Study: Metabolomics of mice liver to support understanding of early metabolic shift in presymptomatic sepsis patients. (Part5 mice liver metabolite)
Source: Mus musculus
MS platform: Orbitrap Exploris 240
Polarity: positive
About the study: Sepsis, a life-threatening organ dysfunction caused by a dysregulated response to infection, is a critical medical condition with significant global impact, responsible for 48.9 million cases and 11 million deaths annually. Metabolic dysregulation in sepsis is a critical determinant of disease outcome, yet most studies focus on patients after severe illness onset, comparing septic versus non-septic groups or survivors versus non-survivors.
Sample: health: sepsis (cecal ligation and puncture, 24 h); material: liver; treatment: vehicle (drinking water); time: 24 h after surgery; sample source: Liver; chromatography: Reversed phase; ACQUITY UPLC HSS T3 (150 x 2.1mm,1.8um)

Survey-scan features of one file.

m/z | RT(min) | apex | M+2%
87.080 | 10.05 | 2.8e7 | -
87.080 | 10.22 | 2.7e7 | -
101.096 | 10.27 | 5.2e6 | -
251.047 | 10.28 | 6.5e6 | -
101.096 | 10.42 | 5.5e6 | -
87.080 | 10.43 | 2.5e7 | -
73.065 | 10.46 | 6.3e6 | -
72.081 | 10.49 | 4.8e6 | -
87.080 | 10.59 | 2.7e7 | -
73.065 | 10.59 | 6.6e6 | -
325.235 | 10.64 | 2.3e6 | -
101.096 | 10.75 | 5.0e6 | -
72.081 | 10.78 | 4.4e6 | -
101.096 | 10.90 | 5.3e6 | -
101.096 | 10.98 | 5.2e6 | -
87.080 | 11.06 | 2.8e7 | -
73.065 | 11.06 | 6.7e6 | -
101.096 | 11.06 | 5.2e6 | -
391.284 | 11.12 | 2.8e6 | -
101.096 | 11.14 | 5.3e6 | -
275.258 | 11.18 | 2.0e6 | -
72.081 | 11.19 | 4.6e6 | -
654.332 | 11.20 | 1.8e6 | 8
101.096 | 11.41 | 5.1e6 | -
101.096 | 11.46 | 5.2e6 | -
682.290 | 11.54 | 2.2e6 | -
677.335 | 11.55 | 1.5e6 | -
485.811 | 11.56 | 1.5e6 | -
87.080 | 11.62 | 2.7e7 | -
73.065 | 11.62 | 6.7e6 | -
101.096 | 11.75 | 5.3e6 | -
87.080 | 11.86 | 2.8e7 | -
73.065 | 11.86 | 6.5e6 | -
101.096 | 11.86 | 5.3e6 | -
485.811 | 11.86 | 4.1e6 | -
503.822 | 11.86 | 2.3e6 | -
101.096 | 11.91 | 5.1e6 | -
440.410 | 11.91 | 2.6e6 | 4
87.080 | 12.06 | 2.7e7 | -
72.081 | 12.07 | 4.9e6 | -
101.096 | 12.09 | 5.2e6 | -
101.096 | 12.16 | 5.0e6 | -
256.264 | 12.19 | 4.2e6 | -
101.096 | 12.23 | 5.1e6 | -
101.096 | 12.32 | 5.2e6 | -
72.081 | 12.41 | 4.6e6 | -
353.266 | 12.42 | 1.6e6 | -
101.096 | 12.44 | 5.2e6 | -
87.080 | 12.50 | 2.7e7 | -
73.065 | 12.50 | 6.5e6 | -
101.096 | 12.50 | 5.2e6 | -
101.096 | 12.56 | 5.2e6 | -
485.811 | 12.65 | 1.7e6 | -
101.096 | 12.67 | 5.1e6 | -
72.081 | 12.78 | 4.4e6 | -
73.065 | 12.86 | 6.3e6 | -
72.081 | 12.89 | 4.0e6 | -
72.081 | 12.98 | 4.5e6 | -
87.080 | 13.00 | 2.8e7 | -
101.096 | 13.00 | 5.2e6 | -
331.284 | 13.01 | 1.6e7 | 2
313.274 | 13.01 | 7.1e6 | 2
348.311 | 13.01 | 3.2e6 | 2
369.240 | 13.01 | 2.3e6 | -
353.266 | 13.02 | 2.5e7 | 2
683.543 | 13.02 | 1.5e6 | 10
73.065 | 13.03 | 6.5e6 | -
88.084 | 13.05 | 1.5e6 | -
101.096 | 13.24 | 5.2e6 | -
73.065 | 13.46 | 6.1e6 | -
101.096 | 13.49 | 5.1e6 | -
72.081 | 13.56 | 4.4e6 | -
101.096 | 13.58 | 5.3e6 | -
73.065 | 13.59 | 6.4e6 | -
87.080 | 13.65 | 2.6e7 | -
485.811 | 13.66 | 1.7e6 | -
101.096 | 13.85 | 5.2e6 | -
101.096 | 14.01 | 5.2e6 | -
87.080 | 14.02 | 2.7e7 | -
73.065 | 14.03 | 6.4e6 | -
72.081 | 14.08 | 4.7e6 | -
101.096 | 14.18 | 5.1e6 | -
485.811 | 14.20 | 3.8e6 | -
503.822 | 14.20 | 2.2e6 | -
87.080 | 14.26 | 2.7e7 | -
72.081 | 14.37 | 4.6e6 | -
101.096 | 14.44 | 5.2e6 | -
485.811 | 14.49 | 4.2e6 | -
503.822 | 14.49 | 2.4e6 | -
87.080 | 14.59 | 2.6e7 | -
101.096 | 14.64 | 5.1e6 | -
312.326 | 14.64 | 2.9e6 | 3
87.080 | 14.69 | 2.6e7 | -
73.065 | 14.71 | 5.8e6 | -
101.096 | 14.78 | 5.0e6 | -
101.096 | 14.88 | 5.2e6 | -
101.096 | 14.93 | 5.0e6 | -
